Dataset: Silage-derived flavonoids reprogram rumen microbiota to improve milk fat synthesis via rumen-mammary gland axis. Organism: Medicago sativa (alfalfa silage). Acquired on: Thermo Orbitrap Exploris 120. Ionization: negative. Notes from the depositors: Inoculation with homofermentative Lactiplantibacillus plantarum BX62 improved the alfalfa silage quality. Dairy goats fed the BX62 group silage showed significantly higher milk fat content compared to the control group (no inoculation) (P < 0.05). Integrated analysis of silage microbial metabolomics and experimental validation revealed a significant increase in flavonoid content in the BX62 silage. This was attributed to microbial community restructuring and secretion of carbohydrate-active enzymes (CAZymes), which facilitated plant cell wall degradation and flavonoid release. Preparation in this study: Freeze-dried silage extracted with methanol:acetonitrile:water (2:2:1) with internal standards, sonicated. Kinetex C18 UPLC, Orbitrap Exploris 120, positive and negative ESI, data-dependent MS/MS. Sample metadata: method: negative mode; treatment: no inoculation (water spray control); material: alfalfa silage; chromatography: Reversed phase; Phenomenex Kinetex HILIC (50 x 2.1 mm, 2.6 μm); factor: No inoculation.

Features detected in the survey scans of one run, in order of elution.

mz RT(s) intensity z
187.0089 20 1.2e6 -
429.1196 21 4.0e6 -
287.1085 21 3.7e6 1
299.0012 21 3.2e6 -
98.9554 21 2.4e6 -
322.9849 21 2.3e6 1
276.9265 21 2.1e6 -
415.1040 21 2.0e6 1
273.0929 21 1.9e6 -
280.9751 21 1.7e6 -
229.9969 21 1.5e6 -
315.0377 21 1.5e6 -
387.1088 21 1.1e6 -
334.9686 21 1.1e6 -
431.1170 21 1.0e6 -
456.9898 21 9.4e5 -
243.0169 21 6.8e6 1
193.0345 21 6.0e6 -
373.0461 21 5.9e6 1
501.1442 21 5.5e6 1
262.0556 21 4.1e6 -
294.9470 21 4.0e6 1
249.0605 21 2.8e6 -
223.0450 21 2.5e6 -
152.9358 21 2.2e6 -
311.9964 21 1.8e6 -
298.9411 21 1.3e6 -
252.9366 21 1.2e6 -
275.1236 21 1.2e6 -
254.9337 21 1.1e6 -
245.0326 21 1.1e6 -
273.0568 21 1.0e6 -
231.0351 21 5.8e6 1
281.0865 21 5.4e6 1
189.9754 21 3.2e6 -
233.0656 21 2.6e6 -
154.9331 21 1.5e6 -
191.9727 21 1.4e6 -
163.0241 21 1.1e6 -
274.9568 21 1.0e6 -
